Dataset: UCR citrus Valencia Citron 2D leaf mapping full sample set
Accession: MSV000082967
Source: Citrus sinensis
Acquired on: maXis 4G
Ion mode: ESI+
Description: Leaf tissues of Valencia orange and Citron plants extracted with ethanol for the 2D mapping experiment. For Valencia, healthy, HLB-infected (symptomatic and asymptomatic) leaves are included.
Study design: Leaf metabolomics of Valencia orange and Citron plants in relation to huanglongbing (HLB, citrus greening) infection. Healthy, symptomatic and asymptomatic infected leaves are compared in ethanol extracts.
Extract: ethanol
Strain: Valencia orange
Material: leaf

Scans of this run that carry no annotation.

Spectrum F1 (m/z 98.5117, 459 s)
#m/z,intensidad
77.997,0.14
86.003,0.04
87.004,1.00
88.005,0.11
95.012,0.19
96.008,0.80
96.854,0.04

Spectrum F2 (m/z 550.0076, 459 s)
#m/z,intensidad
115.957,0.23
129.068,0.16
133.970,0.17
153.138,0.15
153.981,0.17
210.960,0.14
247.936,0.41
250.907,0.13
284.995,0.13
298.930,0.15
310.885,0.14
345.872,0.13
380.998,0.13
470.006,0.17
474.182,0.14
493.234,0.15
526.008,0.13
526.989,1.00
527.970,0.16
528.010,0.13
532.329,0.14
535.510,0.16

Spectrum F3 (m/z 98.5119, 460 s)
#m/z,intensidad
76.998,0.05
77.950,0.05
77.999,0.06
83.001,0.04
86.006,0.09
86.024,0.03
87.004,1.00
87.965,0.03
88.008,0.03
89.904,0.02
89.961,0.04
95.009,0.08
96.009,0.93
97.011,0.07

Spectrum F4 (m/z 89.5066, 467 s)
#m/z,intensidad
77.997,0.09
86.008,0.05
87.004,1.00
88.004,0.02

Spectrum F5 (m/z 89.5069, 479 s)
#m/z,intensidad
77.998,0.11
86.005,0.08
87.004,1.00

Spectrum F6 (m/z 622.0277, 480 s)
#m/z,intensidad
153.070,0.06
170.873,0.06
181.994,0.11
230.921,0.07
259.026,0.06
272.936,0.07
280.854,0.07
297.080,0.11
301.196,0.06
311.819,0.06
316.188,0.06
322.191,0.07
395.965,0.06
417.380,0.08
418.512,0.06
464.135,0.06
535.232,0.11
550.247,0.08
559.822,0.07
574.563,0.07
584.495,0.06
622.030,1.00

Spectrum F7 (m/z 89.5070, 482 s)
#m/z,intensidad
77.999,0.06
82.995,0.02
86.006,0.14
87.004,1.00

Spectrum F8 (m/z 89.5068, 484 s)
#m/z,intensidad
77.998,0.12
82.995,0.01
86.006,0.07
87.004,1.00
87.031,0.02
87.116,0.01
88.006,0.02

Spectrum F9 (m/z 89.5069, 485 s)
#m/z,intensidad
77.997,0.05
85.523,0.02
86.006,0.09
86.506,0.05
87.004,1.00
87.505,0.09

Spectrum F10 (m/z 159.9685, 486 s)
#m/z,intensidad
90.947,0.19
100.944,0.11
101.963,0.27
112.957,0.10
114.933,0.10
114.961,0.12
115.981,0.35
118.939,0.15
121.967,0.26
123.964,0.14
129.954,0.18
131.975,0.59
132.945,0.16
133.991,0.38
134.988,0.13
135.946,0.09
141.959,0.23
146.958,0.13
148.964,0.20
148.981,0.14
150.962,0.14
159.970,1.00

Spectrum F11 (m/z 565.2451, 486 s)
#m/z,intensidad
157.109,0.06
261.210,0.06
275.201,0.09
312.898,0.06
392.211,0.06
393.204,0.10
421.205,0.07
437.225,0.06
446.205,0.11
447.225,0.07
449.196,0.15
450.202,0.07
477.183,0.11
501.232,0.06
502.225,0.06
502.324,0.06
516.217,0.07
533.239,0.07
537.242,0.08
547.238,0.06
563.352,0.08
565.245,1.00

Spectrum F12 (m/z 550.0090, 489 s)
#m/z,intensidad
100.942,0.10
113.964,0.16
114.981,0.10
115.961,0.25
119.089,0.13
133.971,0.30
147.961,0.11
191.087,0.10
227.926,0.14
309.969,0.11
346.980,0.13
395.804,0.14
414.794,0.10
422.219,0.10
447.787,0.11
466.659,0.11
492.180,0.16
505.118,0.14
513.584,0.11
526.995,1.00
527.491,0.16
538.494,0.37

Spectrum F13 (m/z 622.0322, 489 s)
#m/z,intensidad
170.969,0.13
177.051,0.18
211.093,0.10
222.956,0.10
225.789,0.10
235.029,0.12
247.117,0.11
288.079,0.09
309.952,0.13
336.882,0.11
347.971,0.10
349.855,0.10
381.829,0.13
393.956,0.11
404.240,0.12
465.266,0.10
469.910,0.11
490.236,0.10
505.251,0.10
506.861,0.17
537.127,0.10
622.038,1.00

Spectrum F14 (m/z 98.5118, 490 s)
#m/z,intensidad
86.005,0.06
87.004,1.00
87.996,0.02
90.947,0.07
95.012,0.06
96.009,0.63
96.940,0.04

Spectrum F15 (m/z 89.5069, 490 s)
#m/z,intensidad
77.998,0.09
80.090,0.02
86.007,0.03
86.077,0.01
86.921,0.01
87.004,1.00
87.065,0.01
88.004,0.01

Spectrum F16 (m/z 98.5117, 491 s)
#m/z,intensidad
77.999,0.24
79.003,0.03
82.936,0.03
86.005,0.09
87.006,0.81
95.010,0.04
96.008,1.00
96.065,0.03
97.008,0.03

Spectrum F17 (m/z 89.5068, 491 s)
#m/z,intensidad
77.999,0.06
82.996,0.03
86.007,0.04
87.004,1.00
88.006,0.02

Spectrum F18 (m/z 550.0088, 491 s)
#m/z,intensidad
115.961,0.18
131.981,0.09
133.968,0.10
177.051,0.08
216.964,0.11
227.017,0.09
240.128,0.11
272.986,0.08
284.894,0.09
342.919,0.10
389.058,0.10
449.844,0.09
471.478,0.10
491.210,0.10
504.249,0.09
526.992,1.00
527.034,0.19
528.007,0.18
530.991,0.10
535.995,0.11
536.680,0.13
538.496,0.18

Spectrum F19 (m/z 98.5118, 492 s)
#m/z,intensidad
77.000,0.06
78.001,0.14
86.007,0.05
87.004,1.00
90.945,0.02
95.010,0.05
96.009,0.49

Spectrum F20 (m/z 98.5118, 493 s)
#m/z,intensidad
78.000,0.07
80.939,0.05
82.996,0.07
86.007,0.09
87.004,1.00
87.064,0.04
88.008,0.02
89.942,0.04
89.961,0.04
90.000,0.03
90.946,0.14
95.015,0.07
96.010,0.91
97.008,0.10

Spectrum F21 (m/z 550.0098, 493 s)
#m/z,intensidad
115.959,0.34
133.969,0.46
167.074,0.17
176.117,0.16
247.933,0.14
248.156,0.15
255.011,0.12
329.158,0.14
329.975,0.12
342.836,0.13
399.827,0.12
403.408,0.14
465.969,0.13
470.980,0.15
483.834,0.14
491.184,0.21
492.204,0.13
501.233,0.18
501.524,0.13
526.997,1.00
527.498,0.15
528.001,0.15

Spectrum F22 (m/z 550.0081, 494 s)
#m/z,intensidad
93.074,0.08
115.958,0.18
133.967,0.12
169.993,0.08
235.171,0.08
250.921,0.14
316.939,0.08
324.916,0.11
331.076,0.08
333.248,0.11
434.829,0.08
457.170,0.08
470.992,0.13
517.153,0.12
525.682,0.10
526.003,0.13
526.490,0.09
526.993,1.00
527.497,0.21
529.000,0.10
538.835,0.08
547.037,0.08

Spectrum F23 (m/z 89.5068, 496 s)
#m/z,intensidad
77.998,0.06
82.994,0.02
86.005,0.05
87.004,1.00

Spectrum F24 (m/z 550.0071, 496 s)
#m/z,intensidad
100.074,0.09
115.961,0.11
133.968,0.11
178.984,0.07
193.939,0.08
215.051,0.07
229.185,0.12
236.965,0.08
247.929,0.10
343.010,0.08
347.819,0.09
409.928,0.07
421.247,0.09
426.224,0.08
432.982,0.08
442.116,0.08
444.094,0.07
467.736,0.10
472.699,0.08
474.277,0.09
526.990,1.00
527.497,0.14

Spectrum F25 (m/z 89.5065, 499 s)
#m/z,intensidad
77.005,0.01
77.999,0.09
84.000,0.01
86.006,0.11
86.930,0.01
87.004,1.00

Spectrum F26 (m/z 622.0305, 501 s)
#m/z,intensidad
194.965,0.09
230.923,0.08
245.044,0.07
250.963,0.07
260.869,0.07
285.090,0.08
337.146,0.07
353.820,0.07
379.766,0.09
415.195,0.08
446.202,0.11
446.801,0.13
494.584,0.08
509.677,0.08
511.110,0.08
517.205,0.10
540.003,0.10
540.945,0.07
546.215,0.08
549.255,0.11
606.290,0.08
622.027,1.00

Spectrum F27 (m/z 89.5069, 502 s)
#m/z,intensidad
77.997,0.08
86.007,0.10
87.003,1.00
87.069,0.01

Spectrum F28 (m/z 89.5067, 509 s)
#m/z,intensidad
77.002,0.01
77.998,0.08
86.006,0.09
87.004,1.00
88.005,0.02

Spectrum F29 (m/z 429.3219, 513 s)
#m/z,intensidad
144.988,0.08
151.978,0.09
173.977,0.05
230.891,0.05
235.897,0.05
276.907,0.05
283.040,0.05
287.101,0.08
292.929,0.05
300.827,0.05
308.875,0.05
313.092,0.05
313.183,0.07
321.324,0.07
327.085,0.05
338.077,0.08
375.325,0.05
375.823,0.05
381.172,0.05
393.239,0.05
423.245,0.05
429.318,1.00

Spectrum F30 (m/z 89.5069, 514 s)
#m/z,intensidad
75.944,0.01
76.999,0.02
77.998,0.14
86.007,0.12
87.004,1.00
87.086,0.02

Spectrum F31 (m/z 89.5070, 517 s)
#m/z,intensidad
77.999,0.10
81.999,0.01
86.007,0.02
87.004,1.00
87.085,0.01
88.004,0.04

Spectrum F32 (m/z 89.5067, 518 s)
#m/z,intensidad
76.997,0.01
77.999,0.11
79.998,0.01
81.998,0.01
82.993,0.01
86.006,0.07
87.004,1.00
87.028,0.01

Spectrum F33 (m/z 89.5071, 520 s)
#m/z,intensidad
77.998,0.06
82.995,0.02
86.007,0.05
87.004,1.00

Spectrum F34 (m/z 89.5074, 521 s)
#m/z,intensidad
76.017,0.02
77.999,0.12
86.006,0.10
87.004,1.00
87.071,0.01
87.088,0.01

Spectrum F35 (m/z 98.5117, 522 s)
#m/z,intensidad
74.934,0.05
77.999,0.09
86.005,0.04
87.003,1.00
87.067,0.05
87.121,0.04
88.001,0.02
90.948,0.03
95.010,0.05
96.009,0.83
96.052,0.02
97.008,0.05

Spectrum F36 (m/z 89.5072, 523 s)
#m/z,intensidad
77.997,0.11
79.017,0.02
86.006,0.11
87.004,1.00
87.080,0.01
88.004,0.04

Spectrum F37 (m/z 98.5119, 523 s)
#m/z,intensidad
77.998,0.06
82.997,0.04
84.001,0.04
86.004,0.06
87.004,1.00
87.109,0.04
88.006,0.02
90.946,0.03
95.003,0.04
96.008,0.63
97.008,0.04

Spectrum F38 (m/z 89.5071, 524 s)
#m/z,intensidad
77.997,0.13
82.999,0.02
84.951,0.02
86.007,0.04
86.056,0.01
86.076,0.01
87.004,1.00
87.114,0.02
88.003,0.01

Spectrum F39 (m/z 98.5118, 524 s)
#m/z,intensidad
76.999,0.04
77.999,0.04
83.996,0.03
86.006,0.07
87.004,1.00
89.963,0.03
90.945,0.03
95.011,0.04
96.009,0.81
96.110,0.02
97.009,0.06

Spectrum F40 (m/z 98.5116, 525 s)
#m/z,intensidad
77.001,0.06
77.999,0.12
79.998,0.04
86.006,0.06
87.004,1.00
90.929,0.04
90.946,0.04
96.008,0.72
97.009,0.12

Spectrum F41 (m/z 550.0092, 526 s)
#m/z,intensidad
115.959,0.15
133.971,0.30
171.121,0.14
183.136,0.15
253.984,0.12
276.114,0.13
282.769,0.14
322.951,0.12
351.156,0.12
393.179,0.12
404.192,0.14
435.133,0.12
445.039,0.12
465.841,0.19
472.427,0.13
501.238,0.12
504.089,0.14
504.259,0.13
522.732,0.12
526.992,1.00
527.497,0.59
544.954,0.16

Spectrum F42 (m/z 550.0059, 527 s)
#m/z,intensidad
81.029,0.10
111.117,0.10
115.959,0.17
187.119,0.10
226.914,0.13
246.961,0.10
247.931,0.14
261.907,0.13
282.877,0.11
325.198,0.14
339.933,0.14
346.846,0.09
372.099,0.14
410.794,0.09
465.050,0.13
498.839,0.13
501.762,0.10
525.975,0.12
526.993,1.00
527.497,0.10
544.777,0.10
547.391,0.18

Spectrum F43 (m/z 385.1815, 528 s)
#m/z,intensidad
177.054,0.04
187.048,0.04
196.031,0.03
199.052,0.04
217.043,0.04
223.060,0.05
265.096,0.03
291.152,0.03
293.131,0.04
297.088,0.04
299.083,0.04
315.110,0.04
321.146,0.05
323.128,0.06
339.143,0.10
341.141,0.07
348.853,0.03
367.169,1.00
368.172,0.23
369.166,0.30
370.177,0.04
385.181,0.32

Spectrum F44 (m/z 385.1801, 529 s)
#m/z,intensidad
174.960,0.05
199.017,0.06
205.009,0.05
209.031,0.04
223.056,0.08
226.056,0.05
241.070,0.04
269.058,0.04
293.130,0.08
295.142,0.09
298.096,0.05
311.105,0.05
321.129,0.10
323.109,0.06
323.139,0.06
339.128,0.09
341.145,0.06
367.166,1.00
368.175,0.20
369.169,0.47
370.188,0.04
385.179,0.41

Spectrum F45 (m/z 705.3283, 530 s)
#m/z,intensidad
225.141,0.02
251.081,0.02
447.222,0.03
448.217,0.02
461.196,0.03
475.212,0.11
476.225,0.04
489.232,0.03
521.256,0.02
535.231,0.12
536.239,0.03
537.253,0.02
548.240,0.02
549.260,0.02
565.249,0.02
580.271,0.02
594.239,0.02
607.251,0.04
608.263,1.00
609.265,0.28
610.272,0.04
705.323,0.04

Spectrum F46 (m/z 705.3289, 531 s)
#m/z,intensidad
351.159,0.05
433.201,0.05
433.236,0.05
447.214,0.09
448.220,0.09
475.204,0.17
492.256,0.05
493.266,0.06
503.250,0.07
521.227,0.09
533.182,0.05
534.233,0.06
535.091,0.05
535.232,0.15
536.239,0.07
549.247,0.09
580.267,0.07
607.261,0.08
608.262,1.00
609.269,0.49
610.269,0.09
703.494,0.05

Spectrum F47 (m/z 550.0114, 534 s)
#m/z,intensidad
115.961,0.13
133.101,0.13
133.970,0.36
179.885,0.10
192.955,0.15
268.998,0.09
352.342,0.12
364.850,0.18
391.013,0.09
447.069,0.09
470.988,0.10
484.100,0.10
489.041,0.11
492.829,0.10
499.816,0.10
500.737,0.12
502.938,0.10
509.107,0.11
509.310,0.11
526.994,1.00
527.494,0.16
528.980,0.10

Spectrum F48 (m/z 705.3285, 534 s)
#m/z,intensidad
418.179,0.01
433.197,0.01
447.217,0.02
448.213,0.02
458.185,0.01
463.203,0.01
475.214,0.11
476.214,0.04
503.203,0.01
505.227,0.01
507.234,0.02
521.257,0.01
535.234,0.11
536.242,0.02
549.250,0.04
550.249,0.02
593.244,0.01
607.259,0.04
608.264,1.00
609.266,0.34
610.272,0.07
705.330,0.06

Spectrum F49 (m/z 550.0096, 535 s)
#m/z,intensidad
115.958,0.13
133.968,0.14
231.005,0.10
266.054,0.09
302.697,0.11
334.264,0.12
339.328,0.09
341.928,0.11
366.232,0.09
368.120,0.09
375.251,0.09
394.038,0.10
398.825,0.11
414.792,0.11
427.016,0.10
466.049,0.12
502.758,0.11
526.991,1.00
527.504,0.15
527.988,0.10
538.493,0.11
545.953,0.09

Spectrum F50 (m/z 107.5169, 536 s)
#m/z,intensidad
76.998,0.55
80.937,1.00
86.006,0.56
90.945,0.53
96.006,0.53
96.022,0.80
98.949,0.62
105.015,0.58

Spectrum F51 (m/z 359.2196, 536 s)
#m/z,intensidad
88.933,0.07
139.038,0.06
149.958,0.06
182.982,0.10
195.007,0.07
210.976,0.10
221.111,0.07
227.072,0.09
230.065,0.09
239.914,0.06
249.815,0.08
251.812,0.06
277.106,0.09
278.875,0.07
292.875,0.06
309.173,0.09
310.916,0.08
313.878,0.08
333.930,0.09
342.308,0.07
357.195,0.07
359.224,1.00

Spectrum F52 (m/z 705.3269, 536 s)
#m/z,intensidad
230.164,0.07
300.121,0.07
327.308,0.08
332.935,0.08
345.175,0.07
399.194,0.12
419.188,0.07
433.201,0.17
446.154,0.09
447.224,0.22
461.772,0.07
475.216,0.25
477.208,0.08
492.100,0.07
535.240,0.21
549.259,0.08
607.250,0.09
608.263,1.00
609.265,0.36
610.264,0.10
679.048,0.07
701.414,0.07

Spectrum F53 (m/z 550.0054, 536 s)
#m/z,intensidad
93.039,0.12
115.955,0.15
133.972,0.23
229.923,0.19
247.930,0.18
250.906,0.11
259.203,0.16
282.879,0.13
319.938,0.21
340.798,0.13
401.184,0.12
403.176,0.13
411.986,0.13
415.740,0.17
427.832,0.13
460.953,0.14
507.963,0.13
521.246,0.12
524.080,0.14
524.292,0.12
526.987,1.00
527.492,0.14

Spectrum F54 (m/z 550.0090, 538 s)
#m/z,intensidad
115.959,0.30
166.931,0.14
175.110,0.12
192.980,0.17
205.955,0.14
245.871,0.13
267.171,0.13
272.989,0.12
275.200,0.12
281.808,0.15
295.937,0.12
318.833,0.16
338.982,0.12
355.886,0.14
479.687,0.13
502.136,0.14
506.890,0.12
526.990,1.00
527.492,0.16
527.996,0.17
529.332,0.13
545.964,0.21

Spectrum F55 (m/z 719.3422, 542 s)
#m/z,intensidad
129.066,0.08
204.071,0.13
211.122,0.09
277.076,0.09
330.030,0.10
348.945,0.10
392.146,0.09
406.179,0.09
416.067,0.10
419.183,0.10
475.212,0.44
476.214,0.10
548.241,0.19
549.254,0.18
608.267,0.09
622.279,1.00
622.363,0.08
623.267,0.25
623.296,0.34
624.287,0.23
698.177,0.08
717.463,0.15

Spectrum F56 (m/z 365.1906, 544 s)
#m/z,intensidad
186.999,0.09
190.036,0.10
201.038,0.14
257.098,0.11
283.130,0.14
284.142,0.15
299.131,0.50
300.137,0.19
301.147,0.52
318.162,0.14
318.917,0.09
319.158,1.00
320.167,0.10
321.156,0.26
322.141,0.15
324.169,0.10
337.170,0.31
340.175,0.12
342.175,0.59
344.185,0.15
345.169,0.09
363.259,0.09

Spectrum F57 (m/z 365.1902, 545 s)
#m/z,intensidad
187.025,0.09
195.059,0.09
211.001,0.09
214.028,0.09
247.211,0.09
268.114,0.09
283.135,0.28
284.136,0.11
297.074,0.11
299.127,0.29
301.150,0.35
319.160,1.00
320.162,0.13
321.164,0.11
322.119,0.09
324.161,0.25
337.167,0.43
339.174,0.12
342.175,0.42
343.175,0.19
344.182,0.20
360.191,0.10

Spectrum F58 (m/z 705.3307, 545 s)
#m/z,intensidad
155.101,0.04
447.218,0.18
449.238,0.06
455.187,0.05
475.217,0.20
476.215,0.05
476.260,0.06
477.210,0.04
491.202,0.05
535.238,0.11
536.235,0.08
549.255,0.06
563.614,0.04
594.285,0.04
607.260,0.06
608.265,1.00
609.265,0.49
610.276,0.12
638.280,0.04
655.296,0.06
661.295,0.05
686.313,0.04

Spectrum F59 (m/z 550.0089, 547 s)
#m/z,intensidad
115.958,0.31
131.975,0.10
133.966,0.09
137.132,0.09
226.891,0.09
229.923,0.11
262.177,0.09
309.079,0.14
321.926,0.09
331.052,0.12
349.891,0.14
356.985,0.10
360.934,0.09
415.990,0.09
460.280,0.12
467.768,0.12
468.733,0.13
495.530,0.09
509.281,0.09
524.247,0.12
526.985,1.00
527.505,0.15

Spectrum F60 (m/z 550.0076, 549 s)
#m/z,intensidad
133.967,0.12
154.944,0.16
244.920,0.13
266.265,0.13
347.135,0.14
396.197,0.14
419.218,0.13
421.245,0.22
431.241,0.15
433.204,0.20
435.216,0.16
447.218,0.22
451.848,0.13
460.221,0.19
470.987,0.19
476.254,0.19
483.227,0.12
493.269,0.22
500.741,0.16
521.248,0.30
526.999,1.00
527.487,0.47

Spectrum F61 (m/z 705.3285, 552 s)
#m/z,intensidad
227.051,0.03
233.107,0.03
340.134,0.03
447.225,0.05
448.235,0.03
459.196,0.03
461.202,0.04
473.186,0.03
475.153,0.03
475.216,0.16
476.218,0.09
477.227,0.04
523.402,0.03
534.267,0.03
535.239,0.08
547.235,0.06
549.263,0.08
594.218,0.03
607.250,0.07
608.265,1.00
609.266,0.33
610.272,0.06

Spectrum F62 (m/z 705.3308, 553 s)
#m/z,intensidad
216.964,0.06
384.832,0.05
421.867,0.05
431.183,0.05
447.224,0.08
475.212,0.20
476.216,0.08
487.508,0.06
533.219,0.08
535.227,0.15
536.248,0.13
537.260,0.06
548.249,0.07
549.248,0.05
550.256,0.05
607.246,0.07
608.263,1.00
609.259,0.36
609.346,0.05
610.269,0.10
644.745,0.05
702.452,0.05

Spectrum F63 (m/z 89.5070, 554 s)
#m/z,intensidad
78.000,0.09
86.008,0.04
87.004,1.00
87.103,0.01
87.999,0.01
